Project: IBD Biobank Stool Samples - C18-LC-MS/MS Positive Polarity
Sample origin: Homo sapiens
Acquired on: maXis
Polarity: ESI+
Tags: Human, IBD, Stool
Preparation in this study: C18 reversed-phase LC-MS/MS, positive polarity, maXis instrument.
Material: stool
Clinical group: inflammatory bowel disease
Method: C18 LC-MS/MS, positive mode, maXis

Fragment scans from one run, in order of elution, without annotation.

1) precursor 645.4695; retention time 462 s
(343.1991,5)
(345.2191,100)
(346.2235,20)
(346.2532,28)
(347.2272,3)
(347.2562,8)

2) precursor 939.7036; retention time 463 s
(339.2032,20)
(340.2065,4)
(341.1899,2)
(357.2128,32)
(358.2152,7)
(375.2219,15)
(376.2262,3)
(639.4540,100)
(640.4557,38)
(641.4564,9)

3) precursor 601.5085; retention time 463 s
(135.1095,14)
(139.1045,15)
(149.1247,17)
(153.1194,16)
(163.1393,15)
(247.2294,55)
(265.2390,87)
(266.2417,15)
(283.2489,100)
(284.2513,16)

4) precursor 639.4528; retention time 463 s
(321.1917,26)
(339.2030,100)
(340.2065,19)
(341.1900,12)
(357.2124,99)
(358.2159,23)
(359.2206,8)
(375.2210,45)
(376.2232,13)
(639.4553,29)

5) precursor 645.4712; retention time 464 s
(323.2353,3)
(342.1865,2)
(343.1654,2)
(343.2071,4)
(345.2199,100)
(346.1878,2)
(346.2249,24)
(346.2524,35)
(347.2281,5)
(347.2581,10)

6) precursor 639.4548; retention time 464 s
(321.1920,24)
(337.2515,6)
(339.2029,99)
(340.2067,14)
(357.2126,100)
(358.2185,23)
(361.2062,6)
(375.2228,35)
(376.2249,6)
(639.4534,23)

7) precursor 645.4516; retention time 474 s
(321.2150,8)
(323.2253,3)
(343.1933,53)
(344.1982,14)
(345.1316,4)
(345.1694,6)
(345.2099,100)
(345.2589,4)
(346.2146,15)
(347.2027,3)

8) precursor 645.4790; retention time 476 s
(309.2010,5)
(321.2315,10)
(343.2102,63)
(344.2127,15)
(345.2256,100)
(346.2296,22)
(347.2242,6)
(349.1795,5)
(361.2111,5)
(630.4053,11)

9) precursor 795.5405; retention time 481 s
(321.2454,5)
(357.2314,5)
(389.7076,6)
(520.5026,6)
(538.5172,22)
(538.5854,7)
(539.5264,9)
(657.4528,5)
(659.0643,5)
(795.5421,100)

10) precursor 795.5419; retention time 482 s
(120.0855,4)
(206.0865,4)
(219.1216,4)
(344.2224,5)
(461.0612,4)
(538.5156,15)
(539.5261,7)
(544.9607,4)
(703.0847,4)
(795.5398,100)

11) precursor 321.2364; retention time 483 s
(126.0887,11)
(133.1258,13)
(135.1147,13)
(145.1017,16)
(159.1141,17)
(165.0898,12)
(242.1414,13)
(265.8985,11)
(275.1504,18)
(321.2368,100)

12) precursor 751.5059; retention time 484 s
(264.2642,3)
(321.2339,4)
(355.2115,2)
(371.1825,5)
(451.1490,3)
(453.2150,2)
(453.3287,4)
(651.4113,3)
(669.3381,2)
(751.5081,100)

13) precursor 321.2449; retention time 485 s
(105.0600,6)
(113.0569,5)
(137.1355,5)
(159.1236,6)
(169.0555,6)
(193.1106,5)
(253.1984,5)
(277.8969,7)
(305.2446,5)
(321.2428,100)

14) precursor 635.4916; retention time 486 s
(321.2588,19)
(335.1467,8)
(337.1234,10)
(337.2240,54)
(338.2297,13)
(355.2362,100)
(356.2404,23)
(373.2483,44)
(374.2518,14)
(635.4919,37)

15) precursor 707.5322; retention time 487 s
(144.0882,1)
(321.2590,7)
(322.2638,2)
(343.2426,2)
(406.2007,1)
(411.1557,3)
(504.3458,2)
(566.5837,2)
(673.4488,4)
(707.5320,100)

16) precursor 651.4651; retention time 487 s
(215.0714,7)
(321.2615,12)
(353.1972,33)
(354.2009,11)
(355.2355,6)
(369.2065,15)
(371.2093,100)
(372.2105,32)
(373.2113,12)
(651.4672,9)

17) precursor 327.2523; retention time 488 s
(95.0964,13)
(107.0932,12)
(109.1104,11)
(141.0989,11)
(149.1443,10)
(186.2315,17)
(308.2033,10)
(313.2279,16)
(319.0987,11)
(327.2496,100)

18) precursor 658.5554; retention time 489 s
(133.0951,100)
(177.1239,46)
(178.1288,14)
(283.1873,12)
(321.2628,21)
(359.2377,11)
(359.2748,11)
(459.3108,29)
(460.3146,13)
(658.5565,13)

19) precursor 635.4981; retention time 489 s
(321.2593,17)
(337.2296,53)
(338.2336,10)
(339.2372,10)
(353.1989,12)
(355.2396,100)
(356.2434,21)
(373.2527,71)
(374.2595,17)
(635.4985,43)

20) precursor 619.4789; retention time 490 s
(321.2602,98)
(322.2638,17)
(393.9942,16)
(414.0042,8)
(456.0158,10)
(476.0235,13)
(478.0190,15)
(540.0403,49)
(558.0522,19)
(619.4780,100)

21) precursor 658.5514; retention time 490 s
(133.0959,100)
(175.1085,17)
(177.1236,50)
(221.1531,31)
(321.2641,52)
(343.2451,16)
(355.2360,15)
(359.2553,17)
(459.3087,68)
(461.3090,16)

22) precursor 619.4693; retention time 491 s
(321.2556,100)
(322.2587,18)
(393.9902,6)
(413.9965,4)
(456.0106,8)
(476.0190,5)
(478.0118,10)
(540.0319,28)
(558.0416,10)
(619.4686,59)

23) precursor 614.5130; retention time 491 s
(133.0927,100)
(177.1209,91)
(281.2603,28)
(299.2729,30)
(300.2753,26)
(314.2352,21)
(321.2544,94)
(327.2418,34)
(371.2475,30)
(415.2731,51)

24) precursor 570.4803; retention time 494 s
(133.0911,100)
(134.0957,24)
(177.1198,56)
(178.1237,13)
(221.1467,16)
(283.1865,11)
(321.2639,11)
(371.2435,29)
(372.2447,23)
(373.2673,13)

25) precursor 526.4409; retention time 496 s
(133.0883,100)
(177.1152,79)
(178.1162,18)
(221.1432,12)
(239.1508,18)
(327.2083,70)
(328.2095,20)
(337.2073,11)
(371.1898,14)
(526.4434,12)

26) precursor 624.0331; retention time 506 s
(393.9703,4)
(455.9868,3)
(475.9929,3)
(477.9876,4)
(540.0050,11)
(558.0153,4)
(622.0286,100)
(624.0346,2)

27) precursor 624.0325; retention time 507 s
(393.9695,3)
(415.9706,3)
(455.9884,3)
(475.9919,3)
(477.9874,6)
(540.0059,12)
(558.0150,5)
(622.0289,100)
(624.0332,3)

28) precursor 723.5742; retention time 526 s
(184.0699,18)
(267.1642,44)
(268.1678,15)
(285.1723,59)
(303.1799,100)
(304.1841,22)
(333.1479,14)
(495.3658,26)
(513.3846,13)
(721.4982,85)

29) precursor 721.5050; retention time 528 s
(133.0883,4)
(165.0943,4)
(214.1219,4)
(285.1717,4)
(285.2281,3)
(303.1803,11)
(333.1533,4)
(419.1233,3)
(424.0617,5)
(721.5052,100)

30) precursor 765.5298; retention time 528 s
(265.2763,13)
(267.1632,29)
(285.1733,29)
(303.1843,34)
(304.1885,7)
(455.1858,8)
(495.3699,20)
(512.2145,8)
(513.3806,8)
(765.5308,100)

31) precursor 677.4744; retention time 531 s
(133.0898,2)
(156.1336,2)
(175.1332,2)
(278.0909,2)
(315.1060,3)
(323.1943,4)
(364.9697,2)
(409.0990,2)
(644.2337,2)
(677.4752,100)

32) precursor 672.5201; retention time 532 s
(133.0850,100)
(175.0927,12)
(177.1104,31)
(221.1360,11)
(239.0410,12)
(265.1614,14)
(303.1770,11)
(375.9612,12)
(459.2743,37)
(460.2763,19)

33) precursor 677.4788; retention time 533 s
(103.9595,2)
(134.0947,2)
(273.1758,2)
(317.1799,2)
(318.6997,2)
(321.2436,2)
(351.2558,2)
(462.3642,2)
(481.3052,2)
(677.4789,100)

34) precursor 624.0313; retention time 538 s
(331.9515,2)
(393.9702,3)
(413.9750,2)
(455.9858,3)
(475.9921,3)
(477.9875,5)
(540.0056,12)
(558.0154,4)
(622.0294,100)
(624.0322,3)

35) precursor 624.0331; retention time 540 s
(393.9704,3)
(415.9724,2)
(455.9870,3)
(475.9929,3)
(477.9878,5)
(540.0052,12)
(541.0083,2)
(558.0153,5)
(622.0291,100)
(624.0333,3)

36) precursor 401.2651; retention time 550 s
(113.0573,14)
(117.9625,12)
(125.0196,12)
(135.1163,13)
(210.9142,11)
(234.0655,11)
(295.9716,10)
(333.9449,13)
(374.9391,12)
(401.2631,100)

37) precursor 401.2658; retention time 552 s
(115.9631,12)
(116.9694,8)
(125.0206,20)
(133.9681,8)
(145.1016,7)
(177.9789,7)
(243.9353,7)
(373.9622,9)
(399.3040,7)
(401.2662,100)

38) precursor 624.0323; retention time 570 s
(393.9702,3)
(415.9742,2)
(455.9851,3)
(475.9920,3)
(477.9890,5)
(540.0057,12)
(541.0090,2)
(558.0149,4)
(622.0291,100)
(624.0308,3)

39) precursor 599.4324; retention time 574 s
(155.0090,6)
(245.0729,6)
(293.2082,8)
(319.1941,58)
(320.1966,11)
(321.2301,6)
(337.2032,100)
(338.2083,28)
(355.2118,10)
(356.2195,9)

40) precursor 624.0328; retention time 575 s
(393.9701,3)
(413.9762,2)
(455.9868,2)
(475.9917,3)
(477.9880,5)
(540.0049,13)
(541.0067,2)
(558.0154,5)
(622.0292,100)
(624.0331,2)

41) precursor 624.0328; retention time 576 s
(331.9526,2)
(393.9678,4)
(413.9746,2)
(455.9860,3)
(475.9906,4)
(477.9883,6)
(540.0042,13)
(558.0155,5)
(622.0287,100)
(624.0331,3)

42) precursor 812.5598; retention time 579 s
(184.0738,18)
(219.1716,9)
(264.2693,18)
(282.2849,12)
(286.0646,12)
(326.3053,10)
(534.5206,14)
(550.5341,11)
(552.5353,100)
(553.5376,57)

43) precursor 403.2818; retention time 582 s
(125.0178,5)
(141.0914,3)
(171.1396,19)
(172.1357,5)
(175.1449,4)
(301.2522,4)
(319.1882,6)
(337.2022,3)
(355.2142,3)
(403.2830,100)

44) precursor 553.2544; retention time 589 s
(223.0603,12)
(238.9258,12)
(239.1010,11)
(265.2473,13)
(282.1715,14)
(337.2689,16)
(420.1930,16)
(477.1452,11)
(551.3347,12)
(553.2535,100)

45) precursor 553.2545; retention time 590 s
(120.1095,4)
(134.0993,3)
(153.0183,4)
(211.0730,4)
(236.1258,4)
(253.1292,4)
(285.1160,6)
(419.1834,10)
(420.1985,7)
(553.2549,100)

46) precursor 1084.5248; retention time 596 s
(119.0876,3)
(532.2712,2)
(553.2551,100)
(554.2577,42)
(554.3514,2)
(555.2606,11)
(556.2650,3)

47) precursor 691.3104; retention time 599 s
(120.9824,5)
(152.0657,7)
(184.0662,6)
(212.0733,5)
(277.0362,6)
(282.2822,5)
(291.1196,7)
(384.6581,6)
(553.2523,12)
(691.3126,100)

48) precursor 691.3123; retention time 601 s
(133.0883,15)
(172.9865,14)
(339.2875,15)
(361.1881,19)
(553.2531,16)
(554.2516,20)
(625.6060,14)
(640.4794,16)
(648.4472,15)
(691.3104,100)

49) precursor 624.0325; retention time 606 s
(331.9537,3)
(393.9696,3)
(413.9772,2)
(455.9862,3)
(475.9932,3)
(477.9883,6)
(540.0063,13)
(558.0153,4)
(622.0286,100)
(624.0342,3)

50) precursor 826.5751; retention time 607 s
(109.1316,9)
(158.9663,8)
(161.0129,9)
(204.0964,9)
(269.2701,8)
(322.3185,11)
(353.2446,8)
(566.5479,100)
(567.5505,18)
(568.5529,8)

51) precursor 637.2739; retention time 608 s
(147.1095,13)
(337.0099,26)
(393.0681,39)
(469.0976,10)
(525.1567,54)
(526.1597,14)
(581.2180,100)
(582.2194,36)
(583.2245,10)
(637.2751,32)

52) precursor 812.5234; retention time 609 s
(184.0649,21)
(253.2700,9)
(264.2585,11)
(266.2668,10)
(308.2856,9)
(326.2867,18)
(480.2461,12)
(552.5091,100)
(553.5125,45)
(554.5197,8)

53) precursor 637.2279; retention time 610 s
(147.0997,9)
(336.9830,35)
(393.0389,42)
(394.0406,9)
(469.0603,10)
(525.1154,41)
(526.1198,12)
(581.1710,100)
(582.1752,33)
(637.2268,32)

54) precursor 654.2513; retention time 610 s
(336.9815,12)
(393.0371,17)
(525.1165,24)
(526.1188,13)
(581.1717,100)
(582.1741,32)
(583.1734,6)
(637.2278,62)
(638.2307,29)
(639.2329,8)

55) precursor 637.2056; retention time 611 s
(147.0937,9)
(336.9707,45)
(393.0243,47)
(394.0272,7)
(469.0430,8)
(525.0969,34)
(526.0995,11)
(581.1507,100)
(582.1538,30)
(637.2042,27)

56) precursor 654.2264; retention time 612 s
(336.9701,13)
(393.0240,22)
(525.0947,27)
(526.1021,9)
(581.1495,100)
(582.1525,33)
(583.1553,11)
(637.2040,68)
(638.2062,31)
(639.2108,9)

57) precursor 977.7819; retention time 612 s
(581.1501,4)
(637.2029,10)
(638.2061,5)
(659.1821,100)
(660.1851,37)
(661.1859,9)
(677.1871,3)

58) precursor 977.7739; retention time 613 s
(581.1434,2)
(637.1978,7)
(638.1960,3)
(659.1765,100)
(660.1794,38)
(661.1816,12)
(677.1807,2)

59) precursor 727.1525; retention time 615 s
(184.0377,7)
(542.3953,9)
(649.2119,7)
(659.1162,7)
(659.1751,100)
(660.1786,44)
(661.1803,13)
(662.1857,7)
(725.4435,7)
(727.1506,8)

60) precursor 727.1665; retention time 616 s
(90.9678,6)
(147.0905,8)
(191.0226,9)
(492.9644,6)
(621.1843,7)
(659.1892,100)
(660.1927,57)
(661.1922,20)
(662.1976,14)
(666.3698,9)

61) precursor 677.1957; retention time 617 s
(336.9737,17)
(351.2328,8)
(393.0275,28)
(469.0447,9)
(525.1008,26)
(526.1046,12)
(581.1558,100)
(582.1587,38)
(637.2107,65)
(638.2133,23)

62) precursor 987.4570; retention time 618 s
(305.2126,3)
(350.2248,6)
(351.2116,19)
(351.2457,44)
(352.2085,6)
(352.2467,13)
(659.2096,100)
(660.2101,37)
(661.2107,7)
(677.2215,4)

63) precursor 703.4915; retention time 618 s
(184.0518,67)
(185.0545,5)
(293.1173,3)
(295.1627,3)
(659.2083,100)
(660.2118,98)
(661.2130,32)
(662.2180,5)
(677.2255,3)
(678.2170,4)

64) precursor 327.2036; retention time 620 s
(107.0812,12)
(135.1050,17)
(136.1057,12)
(145.9545,11)
(149.1505,11)
(177.1493,12)
(247.2224,14)
(265.2390,19)
(325.1821,24)
(327.2023,100)

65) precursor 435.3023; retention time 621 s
(135.9194,19)
(140.0629,14)
(142.9941,16)
(158.9906,11)
(173.0076,24)
(176.9749,10)
(187.0256,11)
(311.1494,15)
(347.1710,14)
(435.3021,100)

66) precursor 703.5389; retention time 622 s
(64.0586,3)
(109.0954,3)
(124.9930,7)
(184.0652,100)
(185.0661,7)
(327.2134,4)
(659.2543,18)
(660.2578,16)
(661.2601,7)
(703.5356,5)

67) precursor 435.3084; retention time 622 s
(169.9953,20)
(174.9862,18)
(188.9944,15)
(199.0167,16)
(327.1466,24)
(329.1580,15)
(331.1667,22)
(347.1743,17)
(433.2086,18)
(435.3074,100)

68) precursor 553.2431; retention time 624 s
(120.0893,3)
(140.0629,5)
(216.1286,3)
(301.2031,13)
(313.1969,6)
(331.2038,11)
(367.7561,3)
(419.1721,16)
(420.1749,5)
(553.2437,100)

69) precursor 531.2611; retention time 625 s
(117.0681,14)
(119.0834,100)
(120.0866,29)
(133.0592,18)
(135.0785,20)
(151.0931,13)
(263.1188,25)
(264.1254,17)
(275.0352,17)
(411.4298,15)

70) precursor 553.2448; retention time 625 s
(155.0037,3)
(257.1440,3)
(286.1031,3)
(295.1874,9)
(298.9910,3)
(313.2032,9)
(331.2105,6)
(419.1717,25)
(420.1787,8)
(553.2451,100)

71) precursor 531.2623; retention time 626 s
(93.0685,11)
(119.0833,100)
(120.0870,14)
(133.0602,29)
(135.0776,15)
(199.1117,10)
(263.1262,10)
(264.1250,13)
(435.2359,9)
(435.2857,9)

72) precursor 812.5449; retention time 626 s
(177.1042,10)
(184.0708,31)
(186.0703,10)
(264.2668,19)
(266.2769,12)
(480.2634,16)
(481.2646,10)
(552.5237,100)
(553.5256,65)
(554.5280,10)

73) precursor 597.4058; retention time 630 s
(113.0800,15)
(198.1247,15)
(255.1136,14)
(282.2757,15)
(315.1900,33)
(431.1401,14)
(577.5203,19)
(581.2667,15)
(595.5412,67)
(597.4062,100)

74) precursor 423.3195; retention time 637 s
(153.0221,13)
(175.1541,8)
(181.0176,8)
(229.2003,9)
(240.0222,8)
(241.1748,8)
(246.1927,8)
(265.1514,8)
(313.2032,10)
(423.3193,100)

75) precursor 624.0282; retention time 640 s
(331.9520,2)
(393.9677,4)
(455.9840,3)
(475.9905,4)
(477.9857,5)
(540.0016,14)
(558.0111,4)
(622.0250,100)
(624.0289,2)

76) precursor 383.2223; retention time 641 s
(140.9912,23)
(170.9920,26)
(172.9858,22)
(186.0164,17)
(191.0020,27)
(199.0255,18)
(209.0899,20)
(338.3394,32)
(381.2953,21)
(383.2207,100)

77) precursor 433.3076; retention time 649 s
(114.9465,10)
(147.1184,10)
(151.0736,11)
(191.0038,10)
(191.1796,10)
(226.0699,9)
(241.1492,10)
(283.2675,10)
(431.3414,13)
(433.3052,100)

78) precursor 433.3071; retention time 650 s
(130.9897,13)
(176.0805,15)
(186.0916,14)
(195.1724,17)
(228.7986,11)
(229.1686,15)
(303.1570,13)
(347.8548,11)
(388.3250,11)
(433.3084,100)

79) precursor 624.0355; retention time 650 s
(331.9543,2)
(393.9717,3)
(455.9900,3)
(475.9946,3)
(477.9902,6)
(540.0073,13)
(541.0085,2)
(558.0179,5)
(622.0314,100)
(624.0345,2)

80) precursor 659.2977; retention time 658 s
(107.9639,5)
(124.0782,5)
(233.1548,5)
(327.2073,5)
(370.3518,4)
(385.2138,4)
(405.2870,4)
(415.3001,5)
(597.4790,5)
(659.2977,100)

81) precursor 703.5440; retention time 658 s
(136.0604,8)
(184.0665,100)
(185.0676,23)
(186.0673,11)
(194.9964,28)
(220.0800,9)
(340.3123,8)
(355.3213,9)
(530.4606,9)
(586.0580,8)

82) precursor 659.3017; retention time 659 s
(127.0365,6)
(173.1326,5)
(204.0845,6)
(205.0482,5)
(242.8374,5)
(283.0511,5)
(301.1285,10)
(312.3095,5)
(328.2304,5)
(659.2980,100)

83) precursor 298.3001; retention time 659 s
(117.0881,9)
(119.9554,9)
(167.1411,8)
(201.1251,9)
(206.9454,9)
(217.1477,9)
(256.2569,9)
(257.2413,13)
(259.1524,9)
(298.2997,100)

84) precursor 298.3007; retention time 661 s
(109.1036,15)
(172.1616,11)
(174.9163,12)
(181.0872,12)
(184.8837,11)
(185.1244,11)
(213.9559,11)
(257.2414,21)
(275.2480,11)
(298.3014,100)

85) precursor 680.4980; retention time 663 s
(85.9739,8)
(229.1193,8)
(264.2650,12)
(329.2229,8)
(477.2229,8)
(490.4804,8)
(508.4927,100)
(509.4923,48)
(510.4927,15)
(620.4315,9)

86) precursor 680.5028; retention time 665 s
(135.1140,17)
(145.0513,11)
(264.2612,13)
(280.2568,17)
(351.2375,14)
(508.4955,100)
(508.5704,16)
(509.5005,57)
(537.6089,13)
(678.4363,14)

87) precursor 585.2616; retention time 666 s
(256.1174,8)
(272.1387,10)
(286.1301,7)
(287.1305,7)
(299.1349,100)
(300.0287,8)
(300.1396,34)
(301.1392,7)
(327.2214,10)
(558.0128,11)

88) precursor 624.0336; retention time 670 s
(393.9701,4)
(413.9766,3)
(415.9731,3)
(455.9867,3)
(475.9928,4)
(477.9888,6)
(540.0049,13)
(558.0169,5)
(622.0296,100)
(624.0323,3)

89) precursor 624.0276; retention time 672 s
(393.9659,4)
(413.9723,2)
(455.9832,3)
(475.9877,4)
(477.9835,6)
(540.0005,15)
(541.0039,2)
(558.0092,4)
(622.0230,100)
(624.0291,3)

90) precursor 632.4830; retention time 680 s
(180.0993,19)
(266.2791,23)
(267.2298,17)
(268.2324,18)
(284.2518,20)
(348.2518,100)
(349.2563,25)
(355.1989,17)
(366.2679,20)
(614.4733,54)

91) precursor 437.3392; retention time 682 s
(121.1028,12)
(174.9904,16)
(176.9805,21)
(183.0772,18)
(187.0032,12)
(196.0587,13)
(211.0325,12)
(221.8252,12)
(332.2035,14)
(437.3366,100)

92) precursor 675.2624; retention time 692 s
(104.1054,17)
(176.9726,18)
(184.0735,100)
(229.0926,17)
(279.2640,21)
(407.1366,17)
(410.2276,29)
(494.0345,16)
(506.4917,17)
(675.2608,60)

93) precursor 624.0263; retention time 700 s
(393.9663,3)
(413.9723,2)
(415.9665,2)
(455.9814,2)
(475.9879,3)
(477.9842,5)
(539.9995,13)
(558.0092,5)
(622.0230,100)
(624.0267,3)

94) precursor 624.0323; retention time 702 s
(331.9526,2)
(393.9701,3)
(413.9765,3)
(455.9851,3)
(475.9931,3)
(477.9883,5)
(540.0050,15)
(558.0156,6)
(622.0295,100)
(624.0350,3)

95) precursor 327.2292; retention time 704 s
(103.0764,12)
(114.1299,13)
(121.1005,17)
(173.1515,17)
(187.1694,14)
(235.2443,12)
(256.2617,27)
(267.2684,15)
(285.2766,40)
(327.2314,100)

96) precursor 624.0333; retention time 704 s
(393.9707,4)
(413.9776,2)
(415.9714,2)
(455.9878,3)
(475.9930,4)
(477.9906,5)
(540.0070,12)
(558.0175,4)
(622.0303,100)
(624.0319,3)

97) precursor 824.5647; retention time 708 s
(184.8948,25)
(252.2688,92)
(266.2823,25)
(286.0691,28)
(305.9819,24)
(494.2852,87)
(495.2933,26)
(508.3040,51)
(566.5499,100)
(567.5520,24)

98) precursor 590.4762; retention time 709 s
(124.0060,22)
(299.1380,78)
(300.1402,31)
(301.1518,100)
(302.1596,31)
(334.2387,26)
(348.2544,61)
(349.2604,21)
(366.2689,45)
(367.2706,21)

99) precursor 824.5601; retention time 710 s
(204.0870,30)
(252.2695,23)
(253.2705,23)
(266.2867,27)
(286.0665,35)
(494.2851,100)
(495.2919,26)
(508.2999,24)
(566.5494,32)
(567.5518,23)

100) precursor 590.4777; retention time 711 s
(124.0037,16)
(299.1406,51)
(300.1393,46)
(301.1559,100)
(302.1581,53)
(348.2561,78)
(349.2641,21)
(350.2631,17)
(352.2480,15)
(366.2669,28)

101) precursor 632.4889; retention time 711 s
(95.0566,18)
(127.0786,19)
(267.2307,38)
(282.2748,26)
(284.2541,30)
(348.2548,100)
(349.2577,38)
(350.2483,20)
(366.2697,25)
(615.4822,25)

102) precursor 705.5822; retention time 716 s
(133.0645,8)
(134.1029,8)
(177.0898,13)
(178.0863,9)
(184.0711,100)
(195.0005,12)
(321.2430,9)
(532.5079,8)
(534.5182,16)
(535.5151,11)

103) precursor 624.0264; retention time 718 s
(393.9676,4)
(413.9743,2)
(415.9682,3)
(455.9821,3)
(475.9888,3)
(477.9832,6)
(540.0014,14)
(558.0096,5)
(622.0240,100)
(624.0264,2)

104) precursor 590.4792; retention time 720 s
(124.0082,42)
(299.1389,19)
(334.2444,21)
(335.2417,15)
(348.2531,100)
(349.2604,44)
(350.2584,18)
(366.2649,99)
(367.2690,20)
(368.2661,15)

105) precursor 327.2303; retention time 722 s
(121.1018,10)
(139.0030,9)
(169.1111,9)
(185.1898,9)
(192.8828,8)
(211.1200,10)
(284.2968,21)
(285.2784,17)
(325.2063,12)
(327.2299,100)

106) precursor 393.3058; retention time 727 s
(107.0922,7)
(140.0023,7)
(149.0264,100)
(150.0290,21)
(165.1392,8)
(268.0939,7)
(303.2533,7)
(313.1718,8)
(349.2426,8)
(393.3054,25)

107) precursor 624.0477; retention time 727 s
(331.9597,2)
(393.9802,4)
(415.9818,2)
(455.9978,3)
(476.0044,3)
(478.0008,5)
(540.0189,13)
(558.0303,5)
(622.0443,100)
(624.0482,3)

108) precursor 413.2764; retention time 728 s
(150.1392,9)
(157.1037,9)
(171.0081,12)
(189.0203,37)
(190.0291,10)
(214.0255,9)
(215.1864,9)
(301.1489,56)
(348.0774,9)
(413.2755,100)

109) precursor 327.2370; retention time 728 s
(61.9459,12)
(118.9737,10)
(128.9711,11)
(130.8607,9)
(207.1260,9)
(220.8768,10)
(267.2388,9)
(303.2968,14)
(325.2221,18)
(327.2374,100)

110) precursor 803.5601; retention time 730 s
(55.9974,7)
(154.1376,7)
(184.0785,14)
(185.0771,8)
(186.0817,7)
(301.1467,22)
(328.2490,7)
(413.2744,100)
(414.2771,29)
(414.3347,10)

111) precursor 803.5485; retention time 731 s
(147.1151,7)
(184.0718,10)
(204.0932,7)
(264.2688,7)
(301.1403,6)
(413.2705,100)
(414.2757,47)
(415.2781,6)
(431.2812,6)
(454.3089,7)

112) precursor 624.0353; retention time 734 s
(331.9538,2)
(393.9705,4)
(413.9776,2)
(455.9883,4)
(475.9955,3)
(477.9904,5)
(540.0070,12)
(558.0175,4)
(622.0318,100)
(624.0325,3)

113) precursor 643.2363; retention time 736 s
(167.0217,4)
(304.0271,3)
(310.0910,5)
(328.2025,3)
(337.1567,5)
(383.1494,3)
(388.4746,3)
(640.0426,3)
(641.3904,4)
(643.2349,100)

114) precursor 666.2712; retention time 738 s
(189.1336,16)
(223.0183,31)
(279.0780,26)
(336.1323,18)
(433.0921,18)
(453.0566,32)
(509.1087,44)
(565.1596,22)
(621.2217,100)
(622.2231,29)

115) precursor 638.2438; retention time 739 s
(223.0185,55)
(271.1665,31)
(279.0737,53)
(335.1295,33)
(453.0569,36)
(509.1123,100)
(510.1170,31)
(565.1665,38)
(566.1688,24)
(621.2210,57)

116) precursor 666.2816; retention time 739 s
(213.1433,14)
(279.0777,18)
(433.0999,24)
(453.0629,24)
(509.1183,52)
(510.1238,21)
(621.2289,100)
(622.2335,40)
(623.2394,14)
(663.3455,15)

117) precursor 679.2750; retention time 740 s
(223.0222,39)
(279.0797,44)
(335.1357,35)
(453.0663,49)
(508.4400,71)
(509.1189,100)
(510.1192,34)
(565.1761,43)
(621.2316,51)
(643.2068,59)

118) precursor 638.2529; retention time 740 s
(215.1152,23)
(223.0239,49)
(271.1717,23)
(279.0777,42)
(453.0612,55)
(509.1197,100)
(510.1238,27)
(565.1745,48)
(566.1783,19)
(621.2247,74)
